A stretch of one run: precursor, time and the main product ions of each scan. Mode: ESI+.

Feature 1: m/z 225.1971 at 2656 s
225.1965(1000); 143.1181(63); 119.9606(41); 101.9512(33); 100.1126(481); 71.0867(46); 57.0709(145); 53.0378(25)

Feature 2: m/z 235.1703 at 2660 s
235.1698(1000); 211.9411(695); 193.9310(347); 188.9252(118); 179.1091(68); 111.1219(66); 57.0710(69)

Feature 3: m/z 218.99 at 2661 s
190.9631(613); 172.9524(1000); 160.8789(37); 154.9423(229); 141.0007(130); 105.0458(36); 95.0499(131); 94.8963(30)

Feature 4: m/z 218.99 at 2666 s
190.9629(702); 172.9525(1000); 154.9422(222); 141.0006(65); 95.0496(43)

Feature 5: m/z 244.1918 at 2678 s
226.1804(1000); 220.9072(198); 198.1845(56); 181.1593(66); 180.1752(306); 163.1487(234); 83.0865(52); 81.0710(37); 71.9202(36)

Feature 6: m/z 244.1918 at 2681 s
226.1801(1000); 220.9062(285); 181.1582(99); 180.1754(281); 163.1482(190); 139.8366(52); 97.0011(44); 95.0863(52); 81.0709(75); 71.0348(46)

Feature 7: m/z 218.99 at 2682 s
195.9688(59); 190.9633(628); 172.9525(1000); 154.9422(171); 141.0011(69); 95.0501(64); 72.9165(33); 56.0271(27)

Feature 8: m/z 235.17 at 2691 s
235.1694(1000); 211.9413(595); 193.9310(269); 188.9251(159); 179.1063(81); 154.8941(69); 68.9972(53)

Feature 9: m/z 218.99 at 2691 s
202.2408(32); 190.9633(624); 172.9525(1000); 154.9417(200); 141.0005(53); 139.1541(32); 136.9317(50); 131.9393(28); 95.0498(53); 91.8771(28)

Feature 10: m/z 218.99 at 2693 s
190.9633(473); 172.9525(1000); 154.9422(175); 141.0012(115); 136.9314(54); 98.0416(28); 95.0500(55); 51.9398(27)

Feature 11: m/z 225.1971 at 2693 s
225.1963(1000); 134.8670(39); 109.0655(42); 100.1127(262); 85.1020(56); 71.0866(130); 57.0710(173)

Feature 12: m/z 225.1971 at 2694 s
225.1965(1000); 101.9511(31); 100.1131(250); 71.0864(73); 57.0709(194)

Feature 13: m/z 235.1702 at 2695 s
235.1695(1000); 211.9417(560); 193.9309(295); 188.9250(79); 51.9013(45)

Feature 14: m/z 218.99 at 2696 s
195.9689(80); 190.9632(641); 172.9524(1000); 154.9420(250); 141.0012(164); 136.9316(38); 115.0263(31); 95.0500(73); 70.0235(32); 59.9805(30)

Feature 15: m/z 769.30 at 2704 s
589.0183(73); 237.0862(71); 205.0975(141); 189.0745(106); 188.0703(620); 160.0950(110); 159.0920(1000); 130.0654(120); 74.0610(114)

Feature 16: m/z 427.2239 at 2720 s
409.2116(73); 342.1696(814); 324.1596(1000); 314.1769(87); 296.1656(235); 64.9678(61); 64.0208(64)

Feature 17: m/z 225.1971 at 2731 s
225.1964(1000); 100.1126(344); 71.0865(126); 57.0710(173)

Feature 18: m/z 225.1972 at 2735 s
225.1966(1000); 105.0344(38); 101.9511(34); 100.1130(268); 85.1021(72); 71.0867(62); 57.0713(151); 50.0671(26)

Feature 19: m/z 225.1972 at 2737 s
225.1963(1000); 143.1178(39); 101.9506(36); 100.1125(235); 85.1020(34); 71.0865(60); 57.0709(143)

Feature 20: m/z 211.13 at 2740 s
211.1317(1000); 205.9280(155); 187.9170(52); 170.1230(33); 140.1481(30); 105.0340(42); 96.1187(42); 86.0972(133); 80.9486(33); 57.9622(30)

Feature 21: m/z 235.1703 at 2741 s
235.1695(1000); 211.9412(631); 193.9304(381); 188.9249(83); 123.0226(57); 89.9369(61); 70.9051(53); 58.9221(57); 57.0709(61)

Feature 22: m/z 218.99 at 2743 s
195.9683(52); 190.9631(621); 172.9525(1000); 154.9416(213); 141.0005(56); 136.9320(46); 105.0452(28); 96.0103(33); 95.0500(38)

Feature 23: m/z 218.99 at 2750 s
195.9693(47); 190.9632(641); 172.9525(1000); 168.1466(27); 154.9423(182); 141.0004(92); 133.9623(26)

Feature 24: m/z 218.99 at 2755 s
195.9682(55); 190.9631(667); 172.9526(1000); 154.9423(211); 141.0007(46); 136.9313(52); 128.8923(26); 95.0501(31)

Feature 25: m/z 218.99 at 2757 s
195.9692(41); 190.9634(634); 172.9526(1000); 154.9419(223); 141.0008(66); 136.9303(31); 95.0499(74); 73.9672(29)

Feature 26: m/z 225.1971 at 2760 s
225.1963(1000); 100.1129(360); 85.1022(59); 83.0869(33); 71.0865(142); 63.0734(28); 57.0710(178)

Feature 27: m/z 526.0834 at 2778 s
363.0522(326); 345.0433(338); 317.0488(421); 303.0325(402); 299.0361(240); 275.0373(521); 164.0379(317); 130.0502(1000); 122.0275(939); 84.0452(108)

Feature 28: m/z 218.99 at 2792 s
213.9798(35); 190.9632(583); 172.9523(1000); 154.9417(227); 141.0005(38); 136.9318(47); 95.0498(55); 67.0801(21)

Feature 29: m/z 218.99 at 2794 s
190.9631(632); 172.9525(1000); 154.9421(150); 141.0013(26); 136.9315(43); 117.9883(25); 95.0505(28)

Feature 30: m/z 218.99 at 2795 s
213.9803(34); 190.9633(614); 172.9525(1000); 154.9414(211); 141.0002(39); 136.9316(44); 124.9056(24); 95.0498(32)

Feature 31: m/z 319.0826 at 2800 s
319.0829(225); 301.0706(61); 283.0606(67); 273.0772(55); 272.8777(148); 259.0605(1000); 255.0657(556); 241.0495(702); 231.0655(445); 215.0349(55)

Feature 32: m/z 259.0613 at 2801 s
241.0491(1000); 231.0657(667); 225.8869(276); 215.0340(310); 213.0547(629); 203.0716(102); 189.0548(288); 169.9897(66); 169.1356(67); 72.9567(68)

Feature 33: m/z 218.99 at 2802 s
190.9631(667); 172.9526(1000); 154.9422(206); 141.0003(104); 132.8778(29); 132.1054(32); 95.0495(39)

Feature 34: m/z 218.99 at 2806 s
190.9633(552); 172.9526(1000); 154.9418(214); 141.0016(39); 136.9325(52); 104.1356(23); 95.0497(25); 68.0667(22)

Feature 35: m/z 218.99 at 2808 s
195.9694(55); 190.9629(632); 172.9526(1000); 158.9960(30); 154.9424(176); 141.0008(43); 119.9503(30); 118.1196(28); 95.0498(59); 87.9482(29)

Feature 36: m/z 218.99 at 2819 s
195.9677(62); 190.9633(742); 172.9525(1000); 154.9414(227); 141.0009(75); 136.9317(39); 95.0499(56)

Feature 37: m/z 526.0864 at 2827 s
363.0533(163); 345.0417(96); 317.0481(125); 303.0319(125); 299.0388(115); 275.0381(313); 164.0380(109); 146.0273(111); 122.0275(1000); 56.0065(55)

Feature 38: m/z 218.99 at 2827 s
216.9578(29); 195.9683(43); 190.9631(539); 172.9526(1000); 166.8831(26); 154.9419(207); 141.0004(49); 95.0503(39); 67.9271(28)

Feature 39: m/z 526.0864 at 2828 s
363.0529(106); 345.0430(107); 317.0479(254); 303.0338(215); 299.0375(97); 289.0536(91); 275.0372(368); 164.0382(235); 122.0276(1000); 76.0224(106)

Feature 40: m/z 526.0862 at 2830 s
363.0539(159); 345.0431(211); 317.0482(214); 303.0310(256); 299.0388(154); 275.0362(291); 164.0375(262); 122.0274(1000); 118.0329(47); 76.0225(87)

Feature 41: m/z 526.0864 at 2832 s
363.0539(139); 345.0434(169); 317.0487(185); 303.0327(230); 299.0381(177); 275.0377(340); 164.0377(224); 122.0276(1000); 118.0324(52); 76.0226(79)

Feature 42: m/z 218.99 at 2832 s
190.9629(535); 172.9525(1000); 154.9417(242); 141.0005(34); 95.0497(29); 82.9326(27)

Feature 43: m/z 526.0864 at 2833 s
363.0529(87); 345.0431(206); 317.0494(184); 303.0339(276); 299.0373(205); 289.0512(57); 275.0377(375); 164.0380(197); 122.0273(1000); 76.0225(61)

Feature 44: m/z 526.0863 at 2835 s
363.0557(86); 345.0424(248); 317.0488(297); 303.0332(408); 299.0381(138); 275.0371(358); 164.0379(246); 146.0272(79); 122.0274(1000); 118.0328(90)

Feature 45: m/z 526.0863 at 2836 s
363.0556(143); 345.0433(160); 317.0486(301); 303.0330(304); 299.0372(120); 275.0375(415); 164.0381(165); 146.0264(78); 122.0274(1000); 118.0324(89)

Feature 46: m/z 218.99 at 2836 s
190.9631(584); 172.9526(1000); 154.9418(214); 141.0002(41); 136.9304(26); 95.0501(47)

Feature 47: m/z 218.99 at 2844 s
212.2534(27); 190.9630(731); 172.9525(1000); 154.9416(254); 141.0012(58); 95.0494(32); 82.9282(28); 79.9439(25)

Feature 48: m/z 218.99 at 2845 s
195.9686(35); 190.9632(534); 172.9525(1000); 154.9417(211); 141.0010(51); 95.0498(62)

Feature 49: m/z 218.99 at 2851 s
195.9683(50); 190.9632(582); 172.9524(1000); 154.9414(169); 141.0005(32); 136.9309(26); 95.0499(32); 85.0666(23); 56.9679(21)

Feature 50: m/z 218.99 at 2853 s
195.9688(54); 190.9630(641); 172.9525(1000); 154.9417(263); 141.0005(108); 95.0496(69)

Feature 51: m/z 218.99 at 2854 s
195.9688(51); 190.9633(667); 172.9526(1000); 154.9417(202); 141.0004(43); 136.9314(48); 130.1115(43); 95.0496(66); 82.1129(32); 56.9659(28)

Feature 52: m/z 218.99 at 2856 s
203.0107(32); 195.9683(54); 190.9631(699); 172.9526(1000); 167.1666(31); 154.9422(237); 141.0009(38); 95.0504(32); 53.0697(23)

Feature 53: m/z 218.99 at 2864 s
213.9795(47); 195.9692(54); 190.9632(597); 172.9526(1000); 154.9422(188); 150.1160(28); 141.0003(110); 136.9313(48); 95.0503(35)

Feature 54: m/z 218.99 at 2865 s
197.1536(32); 195.9693(60); 190.9630(565); 172.9525(1000); 166.8772(30); 154.9418(204); 141.0009(120); 136.9315(59); 94.9280(29); 91.0986(33)

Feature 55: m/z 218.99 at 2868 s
195.9684(57); 190.9633(599); 188.8950(33); 174.8215(31); 172.9527(1000); 154.9418(257); 95.0499(43)

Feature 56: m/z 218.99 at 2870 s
195.9688(46); 190.9631(639); 172.9525(1000); 154.9420(179); 141.0007(46); 95.0501(52)

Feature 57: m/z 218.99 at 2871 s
195.9685(47); 190.9633(759); 187.7994(31); 172.9527(1000); 154.9420(191); 141.0007(49); 136.9313(64); 95.0497(66); 63.9832(26); 62.0166(25)

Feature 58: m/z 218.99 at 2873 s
195.9675(32); 190.9631(685); 172.9525(1000); 154.9425(190); 141.0009(50); 120.0975(26); 95.0500(50)

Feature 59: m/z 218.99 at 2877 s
208.0317(30); 195.9693(52); 190.9632(653); 181.8735(26); 172.9526(1000); 154.9420(154); 141.0003(53); 136.9313(38); 105.0458(30); 95.0500(53)

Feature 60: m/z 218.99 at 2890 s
190.9628(668); 172.9525(1000); 154.9416(248); 141.0010(48)

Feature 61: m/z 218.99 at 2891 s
206.0978(26); 190.9632(550); 186.8557(27); 172.9525(1000); 154.9415(219); 141.0008(32); 95.0499(39); 51.0370(24)

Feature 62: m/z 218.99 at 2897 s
190.9633(694); 190.0514(39); 172.9526(1000); 154.9419(260); 141.0007(49); 95.0498(43); 89.8964(31)

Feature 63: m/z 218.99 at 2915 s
195.9689(28); 190.9634(494); 172.9525(1000); 154.9417(191); 141.0006(37); 136.0661(26); 123.9532(26); 95.0502(33)

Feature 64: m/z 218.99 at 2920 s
208.9731(41); 195.9676(48); 190.9631(688); 172.9525(1000); 154.9419(185); 141.8220(31); 141.0006(46); 120.9159(28); 94.8832(26)

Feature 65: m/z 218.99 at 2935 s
217.2390(36); 195.9689(59); 190.9628(654); 172.9525(1000); 154.9418(310); 141.0007(80); 136.9315(48); 95.0496(56)

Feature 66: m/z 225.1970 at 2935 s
225.1962(1000); 138.0922(43); 100.1129(305); 71.0864(87); 57.0710(194)

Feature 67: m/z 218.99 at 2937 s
190.9629(667); 172.9525(1000); 154.9412(295); 141.0009(58); 136.9316(48); 50.9995(23)

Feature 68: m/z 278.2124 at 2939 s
278.2118(370); 231.9331(202); 213.9803(76); 213.9230(1000); 201.9233(63); 70.9242(51); 58.9822(43); 52.9964(43)

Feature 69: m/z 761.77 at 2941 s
442.1433(83); 391.7833(73); 265.1167(92); 188.0717(96); 159.0917(1000); 153.0662(87); 132.0810(69); 130.0652(288); 122.0606(325); 60.0454(74)

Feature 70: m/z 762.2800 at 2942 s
589.5739(84); 486.1323(74); 431.4313(71); 189.9143(70); 160.0959(75); 159.0920(1000); 130.0656(399); 122.0609(315); 95.0495(72); 60.0455(71)

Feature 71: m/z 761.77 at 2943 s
265.1182(50); 225.1027(66); 188.0715(141); 160.0953(68); 159.0919(1000); 153.0659(56); 132.0815(70); 130.0655(347); 122.0605(318); 102.0557(50)

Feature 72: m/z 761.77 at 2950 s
265.1186(60); 188.0702(44); 170.0610(58); 159.0918(1000); 153.0663(47); 132.0811(64); 130.0656(281); 122.0603(298); 102.0557(113); 95.0500(49)

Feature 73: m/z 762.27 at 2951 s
265.1191(57); 237.0876(56); 188.0714(104); 170.0608(61); 160.0962(86); 159.0919(1000); 153.0671(80); 130.0656(388); 122.0609(320); 102.0556(76)

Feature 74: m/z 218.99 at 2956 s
190.9633(645); 172.9527(1000); 154.9421(239); 141.0007(45); 95.0498(30); 80.0331(30); 74.0155(30); 56.9831(26)

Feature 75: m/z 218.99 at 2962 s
195.9691(43); 190.9632(737); 189.8421(35); 172.9526(1000); 154.9418(298); 142.9804(35); 141.0012(43); 136.9321(33); 95.0498(47)

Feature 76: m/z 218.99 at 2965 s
195.9685(35); 190.9630(592); 172.9526(1000); 154.9423(114); 141.0010(52); 136.9317(54); 97.9703(28); 97.0691(27); 95.0497(53); 72.9022(24)

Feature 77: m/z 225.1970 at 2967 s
225.1963(1000); 100.1127(252); 85.1022(34); 71.0866(144); 57.0710(155)

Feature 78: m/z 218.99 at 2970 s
190.9630(613); 185.1836(29); 172.9523(1000); 154.9417(259); 141.0012(63); 136.9315(37); 95.0504(33); 86.8921(25); 81.9137(35); 78.9028(26)

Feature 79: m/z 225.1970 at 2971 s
225.1962(1000); 100.1129(307); 85.1019(69); 71.0865(84); 57.0708(155)

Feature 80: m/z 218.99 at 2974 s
195.9682(43); 190.9629(556); 172.9525(1000); 154.9410(232); 140.9999(34); 122.1245(30); 121.9379(28); 116.1286(30); 96.8894(30); 91.9021(26)

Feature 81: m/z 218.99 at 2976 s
195.9681(35); 190.9632(604); 172.9525(1000); 154.9422(140); 141.0009(27); 136.9314(37); 136.1725(25)

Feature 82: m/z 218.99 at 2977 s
202.8147(27); 190.9633(561); 172.9527(1000); 158.0082(27); 154.9417(201); 141.0008(40); 136.9316(39); 132.0478(27); 126.1562(24); 55.9899(24)

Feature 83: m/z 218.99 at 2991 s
195.9685(52); 190.9633(658); 172.9526(1000); 154.9422(199); 152.9523(31); 136.9314(61); 131.0252(31); 85.1025(34)

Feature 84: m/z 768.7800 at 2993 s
504.2277(50); 423.2007(62); 194.0855(48); 188.0705(99); 159.0918(1000); 133.0618(56); 130.0659(345); 122.0601(350); 116.0707(95); 95.0292(51)

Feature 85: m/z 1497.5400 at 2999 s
1080.5405(97); 681.2544(233); 584.2353(97); 566.2274(118); 423.2033(284); 305.0778(307); 285.0896(91); 159.0919(1000); 130.0655(346); 122.0607(101)

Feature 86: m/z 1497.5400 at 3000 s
681.2488(244); 566.2271(207); 423.2036(258); 330.1459(127); 305.0768(300); 285.0867(99); 274.1049(100); 159.0920(1000); 130.0655(133); 122.0607(321)

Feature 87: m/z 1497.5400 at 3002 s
681.2494(99); 566.2322(174); 423.2057(179); 305.0783(213); 277.0831(68); 237.0888(72); 159.0921(1000); 132.0811(93); 130.0660(195); 122.0606(248)

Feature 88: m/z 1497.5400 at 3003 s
681.2490(125); 566.2264(234); 423.2043(223); 330.1464(94); 305.0780(106); 285.0867(97); 265.1181(122); 159.0919(1000); 130.0655(328); 122.0604(298)

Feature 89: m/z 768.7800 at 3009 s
622.4178(64); 589.4509(66); 272.2036(64); 265.1189(73); 225.1021(82); 188.0704(140); 160.0947(80); 159.0919(1000); 130.0657(332); 122.0606(324)

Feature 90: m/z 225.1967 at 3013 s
225.1962(1000); 143.1175(36); 100.1128(293); 91.0413(28); 85.1021(40); 71.0866(132); 57.0710(172)

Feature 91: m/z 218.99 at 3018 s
195.9691(44); 190.9629(635); 172.9525(1000); 154.9417(200); 141.0002(55); 136.9316(45); 122.0694(29); 95.0502(52); 66.9423(23)

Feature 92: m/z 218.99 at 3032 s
195.9688(39); 190.9632(726); 172.9527(1000); 154.9418(199); 141.0006(54); 109.8425(27); 95.0496(37); 94.9687(35); 59.0756(28); 50.0174(24)

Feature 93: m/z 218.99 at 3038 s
195.9696(40); 190.9633(606); 182.8630(31); 172.9526(1000); 154.9426(186); 95.0502(43); 73.9320(26); 62.9268(21)

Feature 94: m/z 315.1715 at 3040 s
269.1670(59); 259.1080(1000); 256.1342(287); 250.9390(60); 250.7979(70); 200.0707(312); 198.1277(83); 177.1522(65); 156.8770(59); 54.0016(39)

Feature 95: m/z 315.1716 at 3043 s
269.1662(66); 259.1084(1000); 256.1337(288); 232.9280(46); 212.0703(43); 200.0707(457); 198.1276(76)

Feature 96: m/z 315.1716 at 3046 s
269.1641(71); 259.1079(1000); 256.1330(385); 250.9369(49); 217.0979(51); 200.0708(424); 198.1288(66); 162.9701(38)

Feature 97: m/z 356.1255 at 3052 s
338.1136(361); 310.1183(1000); 309.3132(60); 292.1069(202); 269.0741(67); 268.0596(55)

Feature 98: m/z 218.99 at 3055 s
200.2475(31); 195.9689(52); 190.9630(641); 172.9526(1000); 154.9426(175); 152.9944(33); 152.9723(30); 136.9312(41); 95.0502(45)

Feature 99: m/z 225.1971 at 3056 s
225.1960(1000); 136.1361(36); 100.1126(374); 71.0865(142); 57.0708(83)

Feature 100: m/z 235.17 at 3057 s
235.1689(1000); 211.9409(959); 193.9306(606); 188.9246(312); 79.9167(68); 69.0821(64); 63.0350(76); 53.9407(57); 50.9497(66)

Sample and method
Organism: Streptomyces coelicolor
Instrument: Diones UltiMate 3000
Preparation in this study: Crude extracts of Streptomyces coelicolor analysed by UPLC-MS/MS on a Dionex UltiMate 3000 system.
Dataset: Streptomyces data August 2019
Tags: Streptomyces
Accession: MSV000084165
